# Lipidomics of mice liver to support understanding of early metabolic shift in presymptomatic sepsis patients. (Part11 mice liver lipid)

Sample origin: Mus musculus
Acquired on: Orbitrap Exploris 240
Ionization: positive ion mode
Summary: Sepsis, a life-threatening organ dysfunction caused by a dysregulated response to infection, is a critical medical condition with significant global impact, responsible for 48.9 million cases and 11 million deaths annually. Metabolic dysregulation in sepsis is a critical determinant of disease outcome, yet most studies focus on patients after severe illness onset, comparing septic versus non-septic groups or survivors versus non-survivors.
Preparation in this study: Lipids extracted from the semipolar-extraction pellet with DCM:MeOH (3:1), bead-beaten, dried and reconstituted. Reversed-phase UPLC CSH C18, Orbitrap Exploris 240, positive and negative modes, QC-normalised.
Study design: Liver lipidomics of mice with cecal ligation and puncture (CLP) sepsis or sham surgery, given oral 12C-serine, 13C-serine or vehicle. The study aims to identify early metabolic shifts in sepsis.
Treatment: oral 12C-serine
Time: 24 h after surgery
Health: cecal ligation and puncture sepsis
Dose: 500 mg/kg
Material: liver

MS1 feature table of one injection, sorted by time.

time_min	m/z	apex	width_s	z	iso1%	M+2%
9.08	540.447	1.6e5	66	-	-	-
9.08	212.143	1.3e5	7	-	-	-
9.08	643.483	1.2e5	7	-	-	-
9.08	226.891	1.1e5	15	-	-	-
9.09	824.541	2.1e5	10	1	64	-
9.09	610.185	1.8e5	27	-	-	-
9.09	644.494	1.2e5	4	-	-	-
9.10	790.535	2.6e5	12	1	42	-
9.11	890.531	1.6e5	7	-	-	-
9.11	947.605	1.1e5	6	-	-	-
9.12	840.574	2.8e5	9	-	-	-
9.13	818.524	2.6e5	12	1	55	-
9.16	473.399	3.2e5	9	1	38	-
9.17	490.426	6.7e5	8	1	32	-
9.17	546.488	5.4e5	9	1	40	-
9.17	518.457	5.0e5	9	-	-	-
9.17	532.473	2.5e5	9	1	42	-
9.18	637.480	9.4e5	10	1	43	11
9.18	653.454	7.1e5	11	-	-	-
9.18	214.918	2.8e5	56	-	-	-
9.19	632.525	1.0e6	10	1	43	11
9.20	770.605	9.7e5	16	1	46	-
9.20	350.893	2.1e5	52	-	-	-
9.20	519.460	1.9e5	8	-	-	-
9.21	660.556	5.0e5	11	-	-	-
9.21	654.457	3.3e5	10	-	-	-
9.21	282.905	3.1e5	51	-	-	-
9.26	1216.752	2.3e5	7	-	-	-
9.26	1222.847	1.3e5	7	-	-	-
9.27	1194.817	3.2e5	7	-	-	-
9.27	581.455	2.0e5	8	1	39	-
9.28	561.449	2.0e5	5	-	-	-
9.28	554.175	1.6e5	17	-	-	-
9.29	1215.747	3.7e5	7	-	-	-
9.29	543.340	1.3e5	7	-	-	-
9.30	1195.822	2.4e5	9	1	52	-
9.30	577.422	1.6e5	5	-	-	-
9.31	776.559	2.7e5	5	-	-	-
9.31	573.359	1.5e5	2	-	-	-
9.31	535.335	1.5e5	2	-	-	-
9.31	726.538	1.4e5	3	-	-	-
9.32	628.194	2.4e5	8	-	-	-
9.32	350.254	2.0e5	70	-	-	-
9.33	389.397	3.4e5	94	-	-	-
9.34	792.554	1.4e6	9	1	50	14
9.34	710.573	1.2e6	16	1	59	21
9.34	840.527	8.9e5	14	-	-	-
9.34	819.637	3.8e5	5	-	-	-
9.34	846.541	3.6e5	15	-	-	-
9.34	614.484	2.0e5	5	-	-	-
9.36	700.527	5.0e5	9	-	-	-
9.36	994.526	3.3e5	4	-	-	-
9.37	689.500	3.7e5	12	-	-	-
9.37	832.581	3.7e5	8	-	-	-
9.38	757.622	6.2e5	10	1	66	-
9.38	1201.332	6.1e5	3	-	-	-
9.38	919.556	5.8e5	12	1	72	-
9.38	1210.357	3.7e5	7	-	-	-
9.38	227.450	3.4e5	12	-	-	-
9.38	725.593	2.7e5	5	-	-	-
9.39	867.542	8.4e5	12	-	-	-
9.39	814.554	6.8e5	10	1	82	-
9.39	818.640	6.5e5	14	-	-	-
9.39	896.498	3.8e5	6	-	-	-
9.39	808.536	3.5e5	7	-	-	-
9.39	716.524	3.4e5	5	-	-	-
9.40	1162.861	1.3e6	7	-	-	-
9.40	1159.349	1.2e6	7	1	87	-
9.40	1152.867	9.1e5	8	-	-	-
9.40	866.526	3.8e5	13	-	-	-
9.40	783.535	3.5e5	12	-	-	-
9.41	203.086	1.1e6	10	-	-	-
9.41	813.550	1.0e6	11	2	112	-
9.41	917.551	7.4e5	12	1	70	-
9.41	881.538	6.7e5	7	-	-	-
9.41	841.529	5.6e5	11	-	-	-
9.41	743.543	4.9e5	9	-	-	-
9.41	851.021	3.2e5	6	-	-	-
9.42	1447.074	1.1e6	8	1	84	45
9.42	842.527	7.0e5	10	-	-	-
9.42	1193.341	6.5e5	8	2	155	-
9.42	828.555	6.1e5	6	-	-	-
9.42	773.078	5.8e5	10	-	-	-
9.42	1202.329	5.8e5	9	-	-	-
9.42	1227.334	4.8e5	7	2	130	-
9.42	763.640	4.3e5	3	-	-	-
9.42	980.514	4.3e5	16	-	-	-
9.42	852.565	3.5e5	12	-	-	-
9.42	817.068	3.4e5	14	-	-	-
9.42	878.528	3.3e5	7	-	-	-
9.42	766.537	3.2e5	5	-	-	-
9.43	1151.361	1.1e6	8	2	147	-
9.43	912.527	1.0e6	14	-	-	-
9.43	1162.355	1.0e6	7	1	100	-
9.43	833.673	8.9e5	8	1	44	-
9.43	1209.349	6.3e5	7	2	95	-
9.43	847.545	6.3e5	12	2	105	-
9.43	868.547	4.4e5	7	-	-	-
9.43	806.068	2.2e5	10	-	-	-
9.44	399.770	9.5e5	14	2	63	-
9.44	829.560	6.1e5	10	-	-	-
9.44	790.555	5.3e5	7	-	-	-
9.44	1200.349	4.5e5	8	2	78	-
9.44	804.622	3.1e5	12	-	-	-
9.44	228.105	2.7e5	6	-	-	-
9.45	851.558	1.1e6	11	-	-	-
9.45	799.603	1.0e6	10	-	-	-
9.45	1194.847	5.6e5	7	-	-	-
9.45	1224.330	4.2e5	7	2	124	-
9.45	304.300	3.0e5	12	-	-	-
9.45	757.557	3.0e5	9	-	-	-
9.46	944.539	9.7e5	13	1	68	-
9.46	834.510	4.6e5	14	-	-	-
9.46	732.546	4.3e5	12	-	-	-
9.46	816.063	3.1e5	13	-	-	-
9.46	222.112	2.7e5	7	-	-	-
9.48	784.638	7.6e5	10	-	-	-
9.48	820.586	5.4e5	14	-	-	-
9.48	724.587	5.2e5	16	-	-	-
9.48	819.638	3.6e5	6	-	-	-
9.48	883.519	2.7e5	5	-	-	-
9.48	282.905	2.5e5	9	-	-	-
9.48	628.193	1.9e5	11	-	-	-
9.49	880.534	7.1e5	12	-	-	-
9.49	913.528	5.8e5	14	-	-	-
9.49	464.748	5.0e5	12	-	-	-
9.49	331.248	2.4e5	6	-	-	-
9.49	283.175	1.4e5	8	-	-	-
9.51	452.395	1.7e5	7	-	-	-
9.51	543.339	1.6e5	8	-	-	-
9.51	226.159	1.1e5	5	-	-	-
9.52	783.636	1.3e6	12	-	-	-
9.52	368.425	1.8e5	8	-	-	-
9.53	690.262	3.3e5	4	-	-	-
9.53	350.893	2.1e5	7	-	-	-
9.53	220.935	1.5e5	4	-	-	-
9.55	214.918	2.5e5	7	-	-	-
9.56	663.495	3.5e5	7	-	-	-
9.56	679.471	3.0e5	7	-	-	-
9.57	596.574	3.3e5	5	-	-	-
9.57	686.571	2.2e5	4	-	-	-
9.58	587.464	4.2e5	9	-	-	-
9.58	658.539	4.2e5	10	1	67	-
9.58	1320.079	3.7e5	5	-	-	-
9.58	603.440	3.3e5	6	-	-	-
9.58	653.454	3.1e5	6	-	-	-
9.58	582.556	2.4e5	5	-	-	-
9.59	597.594	5.8e5	6	1	59	-
9.59	664.499	1.9e5	4	-	-	-
9.59	470.369	1.6e5	6	-	-	-
9.61	583.579	3.1e5	2	-	-	-
9.61	236.168	2.8e5	8	-	-	-
9.62	637.480	3.3e5	12	-	-	-
9.62	1321.084	3.0e5	8	-	-	-
9.63	901.575	6.0e5	12	-	-	-
9.63	962.538	5.3e5	14	-	-	-
9.63	770.560	4.2e5	7	-	-	-
9.63	967.566	4.0e5	4	-	-	-
9.63	512.417	3.3e5	7	-	-	-
9.64	1370.094	1.4e6	7	1	93	50
9.64	632.524	5.5e5	13	-	-	-
9.65	831.505	5.2e5	10	-	-	-
9.65	797.085	3.7e5	9	-	-	-
9.65	804.566	3.5e5	5	2	76	-
9.65	870.549	2.7e5	6	-	-	-
9.66	424.778	1.3e6	7	2	39	-
9.66	866.645	5.7e5	9	-	-	-
9.66	854.636	3.6e5	7	-	-	-
9.67	810.729	1.3e6	10	1	55	-
9.67	202.653	8.7e5	9	-	-	-
9.67	756.552	8.7e5	10	-	-	-
9.67	770.606	8.3e5	10	-	-	-
9.67	895.558	8.2e5	12	-	-	-
9.67	786.505	7.3e5	12	-	-	-
9.67	917.557	6.5e5	14	-	-	-
9.67	1229.353	5.9e5	6	-	-	-
9.67	1227.388	5.3e5	5	-	-	-
9.67	807.573	5.1e5	14	-	-	-
9.67	883.688	5.1e5	9	-	-	-
9.67	202.904	4.7e5	8	-	-	-
9.68	820.549	9.3e5	7	2	97	-
9.68	1260.881	7.7e5	8	-	-	-
9.68	1225.849	6.8e5	7	-	-	-
9.68	864.071	5.4e5	5	-	-	-
9.68	790.612	4.4e5	10	-	-	-
9.68	1217.332	3.7e5	7	-	-	-
9.68	833.533	3.5e5	10	-	-	-
9.69	900.571	1.0e6	12	-	-	-
9.69	865.640	9.4e5	8	-	-	-
9.69	829.576	8.6e5	8	1	55	-
9.69	836.515	6.0e5	14	-	-	-
9.69	890.538	5.0e5	13	-	-	-
9.69	1226.354	4.8e5	6	-	-	-
9.69	651.533	3.6e5	9	-	-	-
9.69	818.078	3.6e5	9	-	-	-
9.69	1216.320	3.5e5	8	2	152	-
9.69	526.432	3.5e5	37	-	-	-
9.69	484.385	2.6e5	8	-	-	-
9.70	830.501	1.2e6	8	-	-	-
9.70	1226.877	5.4e5	5	-	-	-
9.70	202.647	5.0e5	8	-	-	-
9.70	810.097	4.7e5	6	-	-	-
9.70	994.558	4.4e5	14	-	-	-
9.70	892.543	4.0e5	14	-	-	-
9.70	227.450	4.0e5	9	-	-	-
9.70	389.397	3.5e5	29	-	-	-
9.72	824.555	1.3e6	12	-	-	-
9.72	894.556	1.2e6	14	-	-	-
9.72	833.087	1.2e6	8	-	-	-
9.72	876.504	6.2e5	10	-	-	-
9.72	771.609	3.5e5	11	-	-	-
9.72	202.898	3.2e5	11	-	-	-
9.72	202.775	2.0e5	7	-	-	-
9.73	832.047	5.6e5	5	-	-	-
9.73	898.490	5.4e5	14	-	-	-
9.73	1261.379	4.5e5	9	-	-	-
9.73	821.549	4.3e5	9	-	-	-
9.73	445.119	2.2e5	7	-	-	-
9.74	203.086	1.2e6	10	-	-	-
9.74	830.073	1.0e6	8	-	-	-
9.74	786.525	5.1e5	10	-	-	-
9.74	489.757	4.1e5	10	-	-	-
9.74	304.300	2.6e5	18	-	-	-
9.74	331.248	2.2e5	6	-	-	-
9.75	966.561	8.3e5	13	1	47	-
9.75	825.558	6.0e5	13	-	-	-
9.75	891.547	4.2e5	5	-	-	-
9.75	918.561	3.6e5	5	-	-	-
9.75	869.653	2.8e5	5	-	-	-
9.76	859.604	6.4e5	7	-	-	-
9.76	874.570	3.7e5	5	1	59	-
9.76	297.083	2.3e5	5	-	-	-
9.76	236.168	2.1e5	15	-	-	-
9.76	653.452	2.0e5	9	-	-	-
9.76	540.447	1.5e5	15	-	-	-
9.77	969.566	2.5e5	5	1	90	-
9.77	238.099	1.8e5	12	-	-	-
9.78	868.655	3.8e5	14	-	-	-
9.78	227.175	1.1e5	13	-	-	-
9.79	596.224	1.8e5	5	-	-	-
9.79	426.343	1.6e5	14	-	-	-
9.79	942.561	1.6e5	3	-	-	-
9.79	387.215	1.4e5	4	-	-	-
9.80	858.599	1.1e6	7	-	-	-
9.80	371.241	5.8e5	8	1	28	-
9.80	658.540	1.6e5	8	-	-	-
9.80	832.505	1.4e5	5	-	-	-
9.81	663.495	1.8e5	7	-	-	-
9.82	679.472	1.5e5	7	-	-	-
9.84	809.656	2.0e5	7	-	-	-
9.84	245.100	1.3e5	11	-	-	-
9.85	625.559	2.0e5	7	-	-	-
9.87	610.541	7.7e5	11	1	45	9
9.88	214.918	2.5e5	17	-	-	-
9.89	624.557	3.5e5	10	-	-	-
9.90	282.905	2.8e5	16	-	-	-
9.91	288.922	2.7e5	13	-	-	-
9.93	350.892	2.3e5	11	-	-	-
9.96	640.565	1.1e5	6	-	-	-
9.97	570.457	1.8e5	13	-	-	-
9.97	863.637	1.6e5	6	-	-	-
9.97	908.553	1.3e5	4	-	-	-
9.97	520.333	1.2e5	11	-	-	-
9.98	701.409	2.4e5	4	-	-	-
9.98	685.434	2.2e5	5	-	-	-
9.99	790.535	2.4e5	3	-	-	-
9.99	740.519	2.2e5	3	-	-	-
9.99	564.534	2.0e5	3	-	-	-
9.99	258.098	1.8e5	15	-	-	-
10.00	733.621	8.2e5	7	-	-	-
10.01	942.560	1.4e6	13	-	-	-
10.01	848.616	7.3e5	13	1	69	-
10.01	371.101	3.6e5	63	-	-	-
10.02	842.083	6.5e5	5	-	-	-
10.04	922.515	5.4e5	3	-	-	-
10.04	388.253	3.4e5	3	-	-	-
10.05	1226.378	1.2e6	8	-	-	-
10.05	866.543	9.1e5	14	-	-	-
10.05	748.587	8.3e5	9	-	-	-
10.05	1248.369	7.9e5	10	2	82	-
10.05	943.564	7.6e5	14	-	-	-
10.05	1258.856	7.1e5	6	-	-	-
10.05	907.555	6.7e5	12	-	-	-
10.05	848.558	4.6e5	14	-	-	-
10.05	1000.514	3.9e5	5	-	-	-
10.06	877.574	1.3e6	13	-	-	-
10.06	938.538	1.0e6	14	1	77	-
10.06	818.608	8.3e5	9	-	-	-
10.06	794.606	6.5e5	10	-	-	-
10.06	849.562	4.1e5	5	-	-	-
10.07	1263.351	8.9e5	8	-	-	-
10.07	874.572	6.7e5	11	-	-	-
10.07	860.697	6.1e5	10	-	-	-
10.07	413.781	4.7e5	8	-	-	-
10.07	845.653	4.7e5	16	-	-	-
10.07	726.538	3.9e5	11	-	-	-
10.07	1266.355	3.9e5	5	2	191	-
10.08	1200.376	7.4e5	8	2	92	-
10.08	807.582	7.0e5	8	-	-	-
10.08	854.577	6.4e5	11	-	-	-
10.08	822.088	4.9e5	9	-	-	-
10.08	835.058	4.8e5	9	-	-	-
10.09	871.560	1.4e6	13	1	52	-
10.09	1239.872	1.2e6	7	1	96	-
10.09	1240.356	1.1e6	5	2	105	-
10.09	1232.364	1.0e6	9	2	153	-
10.09	827.561	9.7e5	10	-	-	-
10.09	1215.387	8.9e5	5	-	-	-
10.09	867.540	7.0e5	9	1	77	-
10.09	971.560	6.8e5	13	-	-	-
10.09	734.571	4.7e5	7	-	-	-
10.09	819.606	4.3e5	6	-	-	-
10.09	1239.367	4.2e5	9	-	-	-
10.09	227.447	3.5e5	7	-	-	-
10.10	859.691	9.3e5	8	-	-	-
10.10	840.569	7.7e5	9	1	84	-
10.10	784.586	6.7e5	12	-	-	-
10.10	906.547	6.6e5	14	-	-	-
10.10	860.522	5.5e5	14	-	-	-
10.10	227.451	4.4e5	11	-	-	-
10.10	371.101	3.3e5	82	-	-	-
10.11	412.778	1.4e6	13	2	77	-
10.11	799.092	9.0e5	9	-	-	-
10.12	893.559	9.9e5	14	1	51	-
10.13	821.584	5.7e5	5	-	-	-
10.13	945.573	5.2e5	4	-	-	-
10.13	1214.884	4.2e5	3	-	-	-
10.14	970.556	9.7e5	15	-	-	-
10.14	873.560	6.6e5	11	2	88	-
10.14	892.546	5.9e5	14	-	-	-
10.14	855.574	5.6e5	14	-	-	-
10.16	791.619	5.4e5	8	-	-	-
10.16	757.554	3.0e5	6	-	-	-
10.17	878.578	3.6e5	4	-	-	-
10.17	833.586	3.5e5	4	-	-	-
10.18	1399.073	1.4e6	6	1	103	37
10.18	850.573	6.2e5	6	-	-	-
10.18	1449.091	5.2e5	5	1	106	-
10.18	922.515	4.5e5	3	-	-	-
10.18	807.573	3.5e5	6	-	-	-
10.18	660.489	2.2e5	4	-	-	-
10.19	740.518	8.1e5	8	-	-	-
10.19	844.652	6.5e5	16	-	-	-
10.19	337.273	3.6e5	9	-	-	-
10.19	1000.514	3.3e5	3	-	-	-
10.19	772.046	2.8e5	3	-	-	-
10.20	239.149	2.5e5	12	-	-	-
10.20	382.316	1.3e5	9	-	-	-
10.21	700.588	5.9e5	9	1	55	-
10.21	1253.987	2.9e5	5	1	101	-
10.21	592.502	2.3e5	6	-	-	-
10.21	729.485	1.6e5	3	-	-	-
10.22	574.491	2.5e5	8	-	-	-
10.23	1203.972	1.0e6	10	1	79	40
10.23	344.228	1.5e5	11	-	-	-
10.24	635.537	2.1e5	10	-	-	-
10.24	354.285	1.3e5	10	-	-	-
10.27	664.586	4.3e5	10	1	52	-
10.27	282.905	2.6e5	11	-	-	-
10.27	212.143	1.5e5	9	-	-	-
10.27	728.536	1.3e5	3	-	-	-
10.27	788.482	1.2e5	7	-	-	-
10.28	214.918	2.4e5	12	-	-	-
10.28	649.553	1.7e5	7	-	-	-
10.28	214.089	1.3e5	6	-	-	-
10.29	258.098	1.9e5	15	-	-	-
10.29	716.522	1.3e5	4	-	-	-
10.31	245.100	1.4e5	14	-	-	-
10.32	350.893	2.1e5	9	-	-	-
10.32	587.465	2.0e5	9	-	-	-
10.33	543.340	1.2e5	7	-	-	-
10.34	553.407	1.3e5	7	-	-	-
10.34	600.467	1.2e5	9	-	-	-
10.34	463.131	1.2e5	9	-	-	-
10.35	372.244	2.0e5	7	-	-	-
10.35	904.470	1.9e5	5	-	-	-
10.35	864.461	1.6e5	4	-	-	-
10.35	637.481	1.5e5	6	-	-	-
10.35	926.446	1.5e5	5	-	-	-
10.35	891.474	1.4e5	4	-	-	-
10.37	689.513	1.1e6	10	1	49	-
10.37	598.453	1.3e5	3	-	-	-
10.38	712.586	5.7e5	11	-	-	-
10.38	814.525	2.9e5	3	-	-	-
10.38	242.121	2.7e5	23	-	-	-
10.38	832.579	2.7e5	14	-	-	-
10.38	870.601	1.8e5	7	-	-	-
10.38	884.526	1.7e5	4	-	-	-
10.39	704.519	1.7e5	4	-	-	-
10.40	331.248	3.9e5	14	-	-	-
10.40	867.470	3.3e5	8	-	-	-
10.40	1185.801	1.9e5	3	-	-	-
10.40	445.730	1.4e5	5	-	-	-
10.41	718.575	1.3e6	10	1	51	17
10.41	705.486	9.0e5	12	-	-	-
10.41	591.499	5.3e5	12	1	61	-
10.41	403.755	3.1e5	7	-	-	-
10.41	837.531	3.0e5	13	-	-	-
10.42	1193.783	5.8e5	9	1	68	-
10.42	1194.288	3.7e5	10	2	107	-
